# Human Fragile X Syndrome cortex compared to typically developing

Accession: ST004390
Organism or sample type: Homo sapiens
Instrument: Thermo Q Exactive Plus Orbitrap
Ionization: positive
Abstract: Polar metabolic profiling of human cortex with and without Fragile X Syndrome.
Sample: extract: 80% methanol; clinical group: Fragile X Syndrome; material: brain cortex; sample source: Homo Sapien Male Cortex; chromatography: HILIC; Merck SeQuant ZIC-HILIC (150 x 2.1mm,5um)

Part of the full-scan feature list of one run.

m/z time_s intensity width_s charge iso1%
388.254 118 3.5e6 10 1 18
244.191 118 1.7e6 7 1 12
171.149 119 3.3e6 12 - -
279.170 119 2.1e6 10 1 14
305.153 119 2.0e6 7 1 13
132.102 119 1.0e6 9 - -
344.228 121 7.7e6 9 1 14
327.201 121 2.8e6 9 1 15
245.186 121 2.1e6 7 1 14
144.982 121 1.8e6 6 - -
534.312 121 1.2e6 7 1 24
321.019 121 1.2e6 16 1 16
156.138 121 9.3e5 14 1 12
146.980 121 7.3e5 6 - -
283.175 122 1.1e7 7 1 13
300.202 122 8.0e6 7 1 14
490.286 122 3.1e6 7 1 22
658.238 122 1.9e6 7 - -
292.103 122 1.8e6 10 1 10
265.155 122 1.1e6 7 1 13
212.164 122 8.0e5 6 - -
239.149 124 1.5e7 7 1 11
402.233 124 7.2e6 6 1 19
358.207 124 6.5e6 6 1 13
446.259 124 4.8e6 6 1 21
231.170 124 4.2e6 7 1 11
274.092 124 3.8e6 10 1 12
238.107 124 2.3e6 6 1 12
275.142 124 2.1e6 6 1 16
239.140 124 2.0e6 9 - -
256.175 124 1.5e6 7 1 9
120.081 124 1.4e6 9 1 8
341.180 124 1.3e6 6 - -
263.142 124 1.0e6 7 1 13
553.233 124 1.0e6 6 1 26
133.086 124 9.2e5 7 - -
198.149 124 7.5e5 4 - -
218.085 124 7.2e5 6 - -
314.181 125 1.7e6 9 1 13
204.123 125 1.5e6 7 1 8
220.060 125 1.2e6 9 1 18
297.154 125 1.2e6 9 - -
158.118 125 8.4e5 9 - -
195.123 127 2.4e6 22 1 10
185.128 127 1.8e6 19 - -
171.113 131 2.4e6 13 - -
144.982 132 4.4e6 6 - -
146.980 132 1.9e6 6 - -
104.107 132 9.2e5 6 - -
212.095 134 1.6e7 49 1 7
162.058 135 9.8e5 39 1 9
114.092 141 1.3e6 28 1 7
171.149 143 4.8e6 16 - -
100.076 143 1.5e6 7 - -
144.066 143 1.5e6 7 - -
144.982 144 1.9e6 6 - -
265.118 144 1.0e6 61 - -
146.980 144 8.4e5 6 - -
144.066 148 1.5e6 6 1 8
104.107 148 7.3e5 7 - -
152.071 150 8.7e6 19 1 9
74.097 150 3.3e6 39 - -
158.096 150 1.9e6 16 1 13
113.108 150 1.4e6 35 - -
104.071 150 9.9e5 142 - -
100.076 157 3.1e6 19 1 6
192.069 157 1.6e6 56 1 8
203.139 157 7.8e5 84 - -
171.149 160 4.9e6 20 - -
144.982 160 3.8e6 7 1 4
123.055 164 6.8e7 6 1 2
245.070 170 3.2e6 25 - -
148.043 172 9.1e5 12 - -
88.076 176 3.3e6 12 - -
123.050 176 2.2e6 13 - -
74.097 176 2.2e6 16 - -
123.049 176 6.9e5 16 - -
114.066 177 5.5e6 13 - -
124.052 177 1.9e6 12 - -
123.061 179 1.0e6 19 1 9
171.149 180 7.0e6 17 - -
153.066 180 4.6e6 10 - -
123.059 180 1.8e6 19 1 5
124.059 182 2.0e7 20 1 3
158.096 182 5.9e6 6 1 11
157.079 182 3.2e6 6 - -
190.050 182 2.9e6 42 1 13
215.154 182 1.8e6 6 - -
113.108 182 1.6e6 17 - -
185.111 182 1.3e6 6 - -
279.093 182 7.0e5 10 1 16
123.055 183 3.0e8 17 1 0
155.154 183 2.2e6 9 1 11
80.050 183 2.1e6 10 1 9
144.982 183 1.8e6 6 - -
111.092 183 1.0e6 48 - -
146.980 183 7.2e5 6 - -
80.050 186 1.9e6 23 - -
136.039 186 1.3e6 23 1 11
74.097 190 5.2e6 81 - -
171.149 190 5.1e6 16 - -
178.123 190 4.0e6 65 - -
139.123 190 1.1e6 29 - -
144.982 193 2.2e6 6 - -
153.066 195 9.3e6 16 1 8
250.093 195 4.9e6 20 1 11
148.043 196 2.4e6 15 1 6
113.108 198 1.9e6 23 - -
246.170 198 6.7e5 55 - -
144.982 201 1.5e6 9 - -
132.048 201 8.2e5 22 1 7
150.058 202 1.2e6 28 - -
171.149 205 5.5e6 15 - -
183.078 206 2.7e6 356 - -
116.071 206 1.7e6 17 1 6
128.082 206 1.1e6 12 - -
170.081 211 1.3e6 9 - -
128.082 211 1.2e6 12 1 6
151.061 214 1.2e6 20 1 7
233.149 215 7.5e5 57 - -
144.982 218 1.8e6 6 - -
151.061 224 1.0e6 22 - -
142.086 224 7.1e5 33 1 10
170.081 225 3.2e6 23 1 8
88.076 231 3.4e6 81 - -
232.154 231 2.6e6 49 1 12
271.074 231 1.9e6 41 1 12
171.149 233 6.5e6 55 - -
144.982 233 3.7e6 6 1 4
86.097 233 1.4e6 26 - -
104.107 233 1.1e6 6 - -
229.154 235 7.6e5 68 - -
123.055 238 2.7e6 6 - -
234.077 238 1.1e6 28 1 9
178.053 241 1.9e6 17 - -
189.123 241 1.7e6 39 1 9
158.096 241 1.4e6 9 - -
144.982 243 5.7e6 6 - -
137.046 243 3.0e6 10 - -
146.980 243 2.5e6 6 - -
150.112 243 1.1e6 29 1 7
103.956 243 8.0e5 9 - -
269.160 244 7.0e5 65 1 15
123.055 246 2.7e6 20 - -
268.104 250 1.9e7 29 1 11
144.982 253 5.8e6 6 1 5
137.046 253 5.4e6 14 - -
251.077 254 3.0e6 20 1 12
257.113 257 2.1e7 26 1 12
178.053 257 2.9e6 16 - -
113.108 257 2.3e6 46 - -
160.043 257 1.2e6 36 - -
220.118 259 2.5e7 42 - -
118.086 259 6.5e6 152 - -
219.134 259 1.4e6 42 - -
202.107 259 1.2e6 40 - -
260.160 259 9.5e5 46 - -
176.038 259 7.0e5 26 1 7
178.123 260 1.0e7 59 1 12
191.048 260 1.8e6 30 - -
139.123 261 1.6e6 71 - -
157.079 261 1.6e6 6 - -
155.154 261 1.5e6 6 - -
242.100 261 1.4e6 43 1 10
215.154 261 1.1e6 6 - -
185.111 261 8.9e5 6 1 11
88.022 263 4.3e6 17 1 4
144.982 263 3.7e6 6 - -
158.096 263 3.0e6 6 1 13
146.980 263 1.6e6 6 - -
148.043 264 9.2e5 30 - -
136.062 266 1.7e7 12 1 6
88.076 266 2.8e6 7 - -
86.060 266 7.2e5 17 - -
114.062 266 6.7e5 10 - -
134.027 267 1.2e7 22 1 5
221.121 267 2.5e6 39 - -
271.092 267 7.9e5 22 1 16
86.060 270 9.0e5 6 - -
144.982 272 1.4e6 6 - -
215.154 272 9.8e5 10 - -
88.022 273 2.6e6 9 - -
114.066 274 2.6e8 10 1 4
120.081 274 1.0e7 10 - -
166.086 274 9.7e6 10 - -
88.076 274 2.6e6 22 - -
114.053 279 7.7e5 7 - -
114.069 280 4.0e6 6 1 9
115.063 280 3.5e6 24 - -
114.071 280 2.4e6 12 1 16
218.139 280 1.2e6 35 - -
114.072 280 1.2e6 7 - -
136.048 282 1.0e6 23 - -
114.066 283 3.3e8 16 1 0
115.070 283 1.5e7 16 - -
227.125 283 1.2e7 17 1 8
166.072 283 8.5e5 26 - -
114.071 287 2.2e6 22 - -
137.046 289 5.5e6 4 - -
120.081 290 6.2e7 9 1 9
103.055 290 5.1e6 7 - -
74.097 290 2.1e6 12 - -
118.065 290 1.4e6 9 - -
86.060 290 1.1e6 9 1 10
116.071 290 1.0e6 35 - -
241.154 292 2.0e6 36 1 15
234.077 292 1.4e6 14 - -
141.066 292 1.2e6 13 - -
166.086 293 6.0e7 14 1 10
113.108 293 2.5e6 39 - -
229.154 293 1.6e6 30 1 14
123.055 293 1.3e6 14 - -
98.985 293 1.2e6 64 - -
131.049 293 9.8e5 16 1 11
149.060 293 9.3e5 14 1 12
171.113 295 1.6e6 109 - -
113.035 295 1.1e6 16 - -
132.102 295 9.3e5 6 - -
91.055 295 8.6e5 19 1 9
86.060 296 1.4e6 14 1 8
125.071 296 8.2e5 14 - -
88.076 299 3.0e6 48 - -
302.124 299 2.5e6 11 1 16
255.145 299 7.3e5 24 1 14
110.035 299 7.1e5 6 - -
215.154 302 8.9e5 9 - -
102.092 302 8.7e5 22 - -
137.046 305 4.3e8 10 - -
141.066 305 2.0e6 24 1 8
110.035 305 1.3e6 6 - -
283.140 305 8.3e5 36 1 15
119.035 306 1.7e6 10 - -
158.081 306 9.2e5 32 - -
72.081 306 7.4e5 6 - -
138.043 307 7.5e6 10 - -
241.069 307 3.2e6 24 2 25
137.052 307 3.1e6 7 - -
182.104 307 2.8e6 21 1 8
137.062 307 1.3e6 10 - -
137.028 307 8.9e5 7 - -
113.108 309 2.9e6 33 1 9
104.071 309 1.1e6 77 - -
481.132 309 8.5e5 29 1 24
137.046 310 5.7e8 14 1 5
175.002 312 4.4e6 19 1 6
273.084 312 2.3e6 18 1 12
110.035 312 1.6e6 9 1 7
119.035 313 2.0e6 10 1 11
155.154 313 1.3e6 11 - -
215.154 313 8.7e5 11 - -
112.051 313 7.5e5 20 - -
137.064 313 7.4e5 16 - -
159.028 315 2.9e7 28 1 6
295.066 315 7.8e6 26 1 11
137.051 315 4.2e6 21 1 7
157.079 315 1.6e6 11 - -
228.098 315 9.6e5 33 1 13
72.081 315 8.4e5 11 - -
268.140 316 4.5e6 18 1 14
137.054 316 1.1e6 17 - -
262.165 317 1.8e6 31 1 13
209.092 317 1.6e6 18 1 12
192.065 317 7.2e5 14 - -
86.097 319 1.8e7 13 - -
175.002 320 3.9e6 14 - -
119.090 320 6.9e5 8 - -
132.102 323 3.8e7 21 1 7
74.097 323 3.6e6 13 - -
76.076 323 6.7e5 11 - -
72.081 323 6.7e5 31 - -
86.097 324 1.8e7 14 1 6
171.149 324 3.8e6 31 - -
144.102 324 1.1e6 21 - -
111.092 329 1.7e6 66 - -
150.058 330 9.7e5 6 - -
76.076 332 1.1e6 17 1 4
204.123 333 3.3e7 26 1 10
186.112 333 2.0e6 20 1 9
139.123 333 2.0e6 47 - -
241.079 334 2.6e6 28 - -
86.097 336 1.0e7 7 - -
113.108 336 2.7e6 6 - -
130.050 336 2.3e6 13 - -
427.108 336 1.4e6 18 1 15
111.092 336 1.4e6 29 - -
118.081 336 9.4e5 21 - -
144.982 336 6.8e5 7 - -
162.076 337 9.8e5 37 - -
133.032 339 2.2e6 7 - -
119.083 339 8.4e5 14 - -
509.160 339 7.6e5 19 - -
133.106 340 1.4e6 7 1 12
84.045 342 1.3e6 9 1 5
120.091 342 8.3e5 11 - -
137.046 343 8.9e7 7 - -
150.058 343 1.5e7 7 - -
130.050 343 5.9e6 7 1 6
198.087 343 2.2e6 21 1 10
86.097 344 1.7e7 17 - -
219.097 346 9.8e6 14 1 10
104.053 346 3.1e6 7 - -
113.108 346 2.4e6 7 - -
184.060 346 1.6e6 14 1 10
84.045 346 1.4e6 19 - -
119.084 346 1.0e6 19 - -
118.086 347 2.6e8 21 1 5
269.088 347 8.8e6 21 1 11
559.150 347 6.1e6 24 1 23
537.168 347 1.1e6 20 1 30
137.041 347 7.1e5 6 - -
119.090 349 1.5e7 19 1 7
235.165 349 1.7e6 17 1 10
150.058 350 2.9e7 7 1 6
133.032 350 1.2e7 10 1 5
248.149 350 2.3e6 27 1 15
137.051 350 7.4e5 14 - -
156.042 350 6.7e5 7 - -
247.092 352 5.4e6 24 1 10
104.053 352 3.8e6 14 1 6
118.090 352 1.7e6 19 1 10
175.071 353 3.6e6 19 1 7
102.055 353 6.6e5 19 - -
291.070 354 7.3e6 30 1 12
307.044 354 4.2e6 30 1 14
575.124 354 7.3e5 24 - -
473.178 356 1.4e6 16 1 19
205.097 357 1.1e7 19 1 13
113.108 357 2.9e6 7 - -
188.071 359 2.2e7 19 1 13
98.985 359 1.4e6 78 - -
146.060 359 1.2e6 19 1 9
118.066 359 7.4e5 19 - -
171.149 360 4.0e6 45 - -
189.087 360 1.2e6 22 1 9
159.092 360 6.8e5 19 1 13
113.108 362 3.2e6 6 - -
231.063 362 7.1e5 26 - -
158.027 363 2.0e6 10 - -
171.113 363 1.7e6 143 - -
112.051 364 3.2e6 13 - -
157.079 364 1.8e6 14 - -
158.096 364 1.8e6 6 1 12
215.154 364 1.6e6 6 - -
185.111 364 1.0e6 9 - -
114.066 366 5.3e6 55 - -
201.087 366 4.2e6 20 1 9
88.076 366 3.1e6 59 - -
194.048 367 6.0e6 38 1 7
176.038 367 5.4e6 17 1 7
158.027 367 2.2e6 10 1 7
130.159 367 1.1e6 58 1 8
138.055 369 1.3e6 36 1 8
275.123 372 1.0e6 25 - -
115.123 372 6.7e5 155 1 8
170.092 373 6.2e6 9 - -
244.093 373 2.4e6 19 1 10
282.119 373 1.6e6 19 1 12
266.074 373 9.4e5 25 1 11
139.050 373 8.1e5 19 - -
487.178 375 1.7e6 14 1 22
257.113 375 9.0e5 22 1 11
186.076 375 8.6e5 38 1 12
112.051 376 8.3e6 22 1 5
187.108 377 3.5e6 30 - -
139.123 377 2.5e6 40 - -
224.128 377 2.1e6 58 1 14
111.092 377 1.9e6 36 1 7
204.087 377 1.7e6 36 1 9
157.061 377 8.9e5 17 1 8
104.107 379 1.6e6 4 - -
155.154 379 1.4e6 19 - -
215.154 379 1.4e6 6 - -
123.055 380 1.5e6 141 - -
170.092 382 1.6e7 9 - -
203.139 382 3.5e6 25 1 11
144.982 382 1.2e6 7 - -
72.081 383 1.2e7 12 - -
310.176 385 1.6e6 39 1 17
146.027 385 1.0e6 40 1 7
288.203 385 7.1e5 32 - -
152.071 386 6.7e5 23 1 8
170.092 388 1.9e7 12 1 8
124.087 388 3.5e6 20 1 6
214.091 388 7.0e5 128 - -
244.079 389 1.6e6 35 1 10
267.059 389 1.4e6 16 1 11
139.123 391 1.8e6 17 - -
215.154 391 1.7e6 6 1 16
130.086 391 1.5e6 12 1 7
185.111 391 1.1e6 6 - -
212.095 392 1.5e7 128 - -
118.086 393 3.7e7 23 - -
72.081 393 1.9e7 10 1 5
152.057 393 1.9e6 7 - -
217.118 395 1.2e6 32 - -
116.071 398 6.1e7 7 1 5
234.077 398 2.2e6 29 1 9
152.057 401 5.4e6 7 - -
246.108 401 1.3e6 20 1 10
90.092 401 1.2e6 10 - -
